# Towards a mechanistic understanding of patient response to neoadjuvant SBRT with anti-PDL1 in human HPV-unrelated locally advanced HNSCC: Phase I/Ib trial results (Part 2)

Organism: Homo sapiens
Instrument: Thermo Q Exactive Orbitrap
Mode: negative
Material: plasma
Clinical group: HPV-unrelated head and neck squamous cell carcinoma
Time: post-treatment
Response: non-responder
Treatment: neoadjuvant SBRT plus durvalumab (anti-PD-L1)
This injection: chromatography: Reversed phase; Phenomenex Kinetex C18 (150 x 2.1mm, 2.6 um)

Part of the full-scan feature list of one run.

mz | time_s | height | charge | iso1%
144.110 | 4 | 5.4e3 | - | -
155.960 | 5 | 6.2e3 | - | -
141.922 | 5 | 3.7e3 | - | -
203.946 | 6 | 1.0e4 | - | -
304.914 | 6 | 9.6e3 | - | -
318.929 | 6 | 7.1e3 | - | -
203.990 | 6 | 7.0e3 | - | -
202.948 | 6 | 6.3e3 | - | -
130.965 | 6 | 5.8e3 | - | -
113.925 | 6 | 5.4e3 | - | -
196.943 | 6 | 5.4e3 | - | -
154.050 | 6 | 4.8e3 | - | -
228.964 | 6 | 4.5e3 | - | -
135.066 | 6 | 4.4e3 | - | -
129.988 | 6 | 4.1e3 | - | -
190.928 | 6 | 1.1e5 | - | -
221.946 | 6 | 2.6e4 | - | -
207.931 | 6 | 2.2e4 | - | -
235.962 | 6 | 2.1e4 | - | -
193.951 | 6 | 1.7e4 | - | -
160.841 | 6 | 1.7e4 | - | -
177.844 | 6 | 1.6e4 | - | -
103.919 | 6 | 1.5e4 | - | -
118.942 | 6 | 1.4e4 | - | -
179.841 | 6 | 1.3e4 | - | -
145.941 | 6 | 1.3e4 | - | -
189.931 | 6 | 1.3e4 | - | -
193.815 | 6 | 1.0e4 | - | -
87.924 | 6 | 8.6e3 | - | -
249.978 | 6 | 8.4e3 | - | -
144.029 | 6 | 6.6e3 | - | -
150.914 | 6 | 6.6e3 | - | -
129.017 | 6 | 6.2e3 | - | -
258.916 | 6 | 6.1e3 | - | -
239.903 | 6 | 5.7e3 | - | -
164.835 | 6 | 5.3e3 | - | -
146.937 | 7 | 1.3e5 | - | -
204.943 | 7 | 7.4e4 | - | -
160.953 | 7 | 6.6e4 | - | -
255.822 | 7 | 4.1e4 | - | -
218.959 | 7 | 4.1e4 | - | -
240.910 | 7 | 3.6e4 | - | -
174.969 | 7 | 2.8e4 | - | -
102.947 | 7 | 2.4e4 | - | -
116.963 | 7 | 1.4e4 | - | -
212.915 | 7 | 1.3e4 | - | -
259.816 | 7 | 1.2e4 | - | -
207.967 | 7 | 1.2e4 | - | -
254.926 | 7 | 1.0e4 | - | -
180.899 | 7 | 9.6e3 | - | -
144.942 | 7 | 9.2e3 | - | -
136.908 | 7 | 8.6e3 | - | -
219.845 | 7 | 7.4e3 | - | -
188.932 | 7 | 7.2e3 | - | -
106.942 | 7 | 5.7e3 | - | -
100.924 | 7 | 4.6e3 | - | -
232.975 | 7 | 2.3e4 | - | -
162.838 | 7 | 1.7e4 | - | -
179.935 | 7 | 1.6e4 | - | -
159.040 | 8 | 7.7e3 | - | -
93.019 | 8 | 4.6e3 | - | -
128.009 | 8 | 5.7e3 | - | -
83.995 | 8 | 5.4e3 | - | -
134.071 | 8 | 5.2e3 | - | -
195.810 | 9 | 1.8e5 | - | -
257.819 | 9 | 4.0e4 | - | -
201.801 | 9 | 1.9e4 | - | -
181.838 | 9 | 6.6e3 | - | -
138.889 | 9 | 6.3e3 | - | -
150.924 | 9 | 4.5e3 | - | -
142.995 | 9 | 4.5e3 | - | -
139.075 | 9 | 4.0e3 | - | -
135.038 | 9 | 3.9e3 | - | -
261.941 | 9 | 5.8e3 | - | -
167.056 | 9 | 5.3e3 | - | -
239.077 | 9 | 4.7e3 | - | -
120.923 | 9 | 4.0e3 | - | -
134.046 | 10 | 5.4e3 | - | -
140.070 | 10 | 4.9e3 | - | -
105.959 | 10 | 3.7e3 | - | -
106.003 | 11 | 5.0e3 | - | -
143.035 | 11 | 4.8e3 | - | -
177.859 | 11 | 4.4e3 | - | -
83.012 | 11 | 4.0e3 | - | -
131.035 | 12 | 1.5e4 | - | -
79.016 | 12 | 6.7e3 | - | -
133.998 | 12 | 5.1e3 | - | -
106.016 | 13 | 4.6e3 | - | -
99.007 | 14 | 1.3e4 | - | -
112.026 | 14 | 5.6e3 | - | -
114.055 | 14 | 5.2e3 | - | -
109.014 | 14 | 5.6e3 | - | -
210.926 | 14 | 5.6e3 | - | -
118.925 | 15 | 2.4e4 | - | -
165.931 | 15 | 5.5e3 | - | -
144.942 | 15 | 4.1e3 | - | -
123.007 | 15 | 4.0e3 | - | -
106.003 | 16 | 6.0e3 | - | -
119.961 | 16 | 4.0e3 | - | -
131.035 | 16 | 1.2e4 | - | -
